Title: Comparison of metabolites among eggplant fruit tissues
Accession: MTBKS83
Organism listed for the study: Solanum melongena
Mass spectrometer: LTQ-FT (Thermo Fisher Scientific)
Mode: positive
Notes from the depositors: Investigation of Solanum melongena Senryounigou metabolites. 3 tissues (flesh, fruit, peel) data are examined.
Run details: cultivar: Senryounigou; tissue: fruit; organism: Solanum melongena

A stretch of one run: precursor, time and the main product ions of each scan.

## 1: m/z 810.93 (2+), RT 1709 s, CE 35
308.21	60
666.14	264
667.06	54
680.11	960
681.02	209
722.58	280
723.61	70
727.72	55
736.36	846
737.13	999
738.07	67
788.17	270
793.44	64
794.17	80
994.49	76
1065.57	129
1066.63	74
1164.63	335
1165.65	212
1166.75	61
1221.58	129
1222.58	84

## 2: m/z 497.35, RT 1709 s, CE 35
184.13	457
478.43	999
479.43	241
480.56	43

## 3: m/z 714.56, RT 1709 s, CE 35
534.44	194
551.98	38
696.39	999
697.41	59

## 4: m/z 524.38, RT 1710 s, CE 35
184.14	501
504.45	32
506.44	999
507.47	243

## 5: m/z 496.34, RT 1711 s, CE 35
184.18	427
478.40	999
479.47	265

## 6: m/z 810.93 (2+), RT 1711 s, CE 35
666.13	194
679.86	332
680.60	370
722.64	163
727.69	40
736.64	999
737.60	193
788.12	162
789.12	52
793.53	114
994.49	42
1065.54	48
1066.68	48
1164.56	225
1165.58	110
1166.83	32
1221.73	100
1222.65	66

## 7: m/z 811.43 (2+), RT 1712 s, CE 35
308.27	31
666.18	160
679.88	357
680.65	283
681.53	38
722.65	159
727.68	61
736.66	999
737.63	203
788.12	146
789.15	42
793.72	68
994.54	39
1065.57	72
1066.68	46
1164.58	203
1165.62	125
1166.62	40
1221.64	90
1222.64	65

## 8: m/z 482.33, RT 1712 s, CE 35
341.36	822
342.41	168
421.20	67
464.21	999
465.27	151

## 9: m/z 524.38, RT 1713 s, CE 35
184.14	427
185.14	36
506.44	999
507.49	241

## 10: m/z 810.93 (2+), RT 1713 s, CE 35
456.27	33
666.13	195
667.05	50
679.90	350
680.63	247
681.70	39
722.73	114
727.80	50
736.63	999
737.63	208
787.95	63
788.57	140
793.21	59
794.21	51
994.34	42
1065.57	75
1066.57	35
1164.53	162
1165.60	134
1166.66	44
1221.63	92
1222.61	70

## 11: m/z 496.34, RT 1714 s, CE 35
184.14	397
478.39	999
479.38	223

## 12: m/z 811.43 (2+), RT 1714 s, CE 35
666.08	254
667.03	71
680.11	852
680.93	189
722.75	315
723.68	80
727.64	65
736.39	950
737.08	999
738.05	110
787.85	155
788.59	148
793.09	112
794.01	87
994.52	71
1065.69	118
1066.72	72
1164.55	286
1165.62	236
1166.62	79
1221.68	119
1222.69	104

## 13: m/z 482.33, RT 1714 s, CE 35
341.35	737
342.52	145
421.15	90
464.22	999
465.27	164

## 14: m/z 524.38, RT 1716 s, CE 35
184.18	442
506.44	999
507.45	258

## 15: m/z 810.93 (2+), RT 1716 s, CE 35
666.18	159
679.89	376
680.57	382
722.71	168
727.71	63
736.66	999
737.51	208
738.19	39
788.14	138
789.11	43
792.99	53
793.77	51
994.67	55
1065.50	88
1066.58	57
1164.60	194
1165.66	123
1166.70	44
1221.65	99
1222.64	65

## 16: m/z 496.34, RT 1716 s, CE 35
184.14	409
478.40	999
479.42	239

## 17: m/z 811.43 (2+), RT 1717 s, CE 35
308.25	36
666.13	174
679.86	365
680.57	375
681.55	48
722.60	165
723.44	55
727.71	42
736.68	999
737.59	248
788.22	212
789.10	41
793.22	109
794.39	32
994.48	43
1065.58	98
1066.63	43
1164.57	228
1165.56	124
1166.68	41
1221.61	69
1222.68	66

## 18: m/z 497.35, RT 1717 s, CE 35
184.09	388
478.44	999
479.48	210

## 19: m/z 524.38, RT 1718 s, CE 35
184.19	522
185.20	35
506.46	999
507.46	229

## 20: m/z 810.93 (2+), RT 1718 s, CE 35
666.13	307
667.06	66
680.17	999
681.11	98
722.61	162
723.34	55
728.07	72
736.41	810
737.15	659
737.97	55
779.74	49
787.94	112
788.77	193
792.89	85
793.68	131
994.49	55
1065.57	128
1066.72	50
1164.66	262
1165.67	192
1221.64	134
1222.66	80

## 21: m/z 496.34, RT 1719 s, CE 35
184.10	440
478.39	999
479.51	225

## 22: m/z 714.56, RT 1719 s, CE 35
534.43	145
696.37	999
697.57	44

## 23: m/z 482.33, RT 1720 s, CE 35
341.41	744
342.44	111
421.10	56
464.24	999
465.31	151

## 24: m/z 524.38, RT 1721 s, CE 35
184.17	469
506.41	999
507.49	256

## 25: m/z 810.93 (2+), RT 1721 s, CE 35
666.21	208
667.36	35
671.62	38
679.84	402
680.46	246
681.07	86
722.63	150
723.46	61
727.49	51
728.60	53
736.64	999
737.61	202
788.15	159
793.58	70
994.61	71
1065.56	75
1066.61	57
1164.58	196
1165.59	109
1166.58	58
1221.59	84
1222.69	44

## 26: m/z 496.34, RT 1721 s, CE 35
184.10	421
478.36	999
479.51	199

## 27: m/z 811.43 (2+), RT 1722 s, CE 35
666.07	157
667.16	43
671.58	30
680.16	629
681.10	69
722.64	159
727.68	49
736.66	999
737.58	271
787.92	160
788.66	118
793.24	61
794.15	32
994.49	52
995.64	36
1065.58	74
1066.54	59
1164.63	205
1165.65	107
1221.65	110
1222.65	58

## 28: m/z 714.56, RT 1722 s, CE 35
516.44	42
534.41	141
696.36	999

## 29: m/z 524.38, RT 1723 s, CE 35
184.10	387
506.47	999
507.49	237

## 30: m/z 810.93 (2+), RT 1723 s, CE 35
308.25	33
665.94	137
666.69	66
680.10	519
681.06	153
722.64	163
723.51	39
736.67	999
737.58	231
788.18	140
789.19	32
793.35	49
794.10	47
994.60	47
1065.48	73
1066.63	39
1164.73	195
1165.63	97
1166.69	48
1221.69	96
1222.74	47
